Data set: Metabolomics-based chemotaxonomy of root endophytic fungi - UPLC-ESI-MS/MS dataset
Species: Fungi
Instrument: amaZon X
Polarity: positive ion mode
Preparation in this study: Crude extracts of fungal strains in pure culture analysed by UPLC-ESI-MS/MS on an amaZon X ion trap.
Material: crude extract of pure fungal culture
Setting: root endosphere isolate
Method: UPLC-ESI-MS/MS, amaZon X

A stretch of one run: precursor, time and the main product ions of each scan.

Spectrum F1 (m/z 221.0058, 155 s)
203.1242 100
200.8031 50
196.9907 40
193.1195 24
192.9280 14
192.1158 25
190.0221 8
179.0743 65
175.0533 20
173.1377 36
169.1447 26
160.9904 18
159.0458 7
151.0532 12
137.1470 11
133.9900 21
111.0759 30
107.1403 17

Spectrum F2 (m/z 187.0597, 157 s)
185.1153 32
181.8032 17
169.9546 6
168.9833 43
167.1158 63
163.8300 6
157.0202 11
153.8967 31
151.1411 7
149.1472 8
145.8953 10
143.8571 100
140.9563 23
128.9805 4
114.9280 43

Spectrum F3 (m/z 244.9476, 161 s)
233.9598 9
227.0471 100
225.9211 11
225.2563 10
225.1161 31
224.8201 11
217.2419 11
217.0480 41
215.1526 39
200.9059 13
200.1392 14
199.1820 14
197.0522 19
175.1435 12
173.1142 7
159.0106 14
149.0299 18
120.0876 30

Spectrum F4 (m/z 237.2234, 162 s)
219.0467 100
218.0882 18
217.1496 5
217.0458 33
207.0154 15
193.2411 9
192.9759 14
191.0333 17
188.9899 5
173.0531 7
167.0549 8
163.0533 8
152.9288 16
149.0377 8
145.0821 6
137.0186 9
121.1154 5
119.0842 7

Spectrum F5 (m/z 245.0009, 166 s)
229.2061 28
227.1083 16
226.9679 30
224.9904 43
217.0595 34
215.1089 100
212.9396 13
201.0377 14
199.1798 14
198.0470 14
186.2082 73
182.8880 12
180.9901 11
172.9792 14
169.0841 11
165.0709 13
131.0546 11
120.1217 37

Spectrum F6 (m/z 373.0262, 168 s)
355.1659 95
354.1044 22
353.1858 31
346.1006 38
345.1393 100
335.1443 16
328.1298 20
327.1573 60
314.8861 19
313.1240 19
265.1289 38
259.1276 17
258.7624 18
253.0421 60
240.8498 31
225.1266 57
147.0138 52
129.0039 45

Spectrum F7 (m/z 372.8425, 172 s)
356.1326 17
355.1441 62
354.2480 11
353.9813 12
350.0705 13
345.1368 94
328.1054 21
327.1215 100
326.0957 17
265.1360 33
259.0760 28
255.1191 13
253.1174 31
241.0356 12
228.0386 14
225.0827 16
147.0364 16
129.0397 23

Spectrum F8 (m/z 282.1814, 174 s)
265.2408 100
264.2268 29
263.1335 42
261.9805 55
247.1945 84
239.0780 26
236.9176 24
225.1365 21
218.8931 23
195.1004 23
193.1453 23
180.0431 36
179.1581 23
178.1133 26
177.1226 23
163.0933 27
149.1834 23
147.0957 35

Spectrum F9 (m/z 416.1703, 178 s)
399.2023 6
398.1845 5
397.1079 10
388.2325 5
387.2640 4
370.0689 3
246.0996 15
245.1232 100
229.0982 8
228.0938 31
227.1146 6
172.0825 7
154.0572 4

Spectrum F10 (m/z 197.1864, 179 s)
181.0801 13
179.0844 62
177.1960 19
168.0532 67
165.9281 79
153.9903 37
153.0844 97
149.0453 100
136.0034 7
111.0779 13

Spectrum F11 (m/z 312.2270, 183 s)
295.0349 6
206.1130 3
188.9629 3
188.0194 56
178.0386 6
177.0127 100
176.0592 4
146.0619 8
145.0694 64
117.1249 10

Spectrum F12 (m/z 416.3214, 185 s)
400.0684 14
399.1968 14
398.9898 7
397.8237 10
397.3444 7
397.1246 19
388.0980 9
387.1383 23
369.8036 6
353.0576 9
344.8969 8
338.8367 9
287.0855 8
246.0537 15
245.1092 100
228.0601 31
227.1424 8
172.1589 7
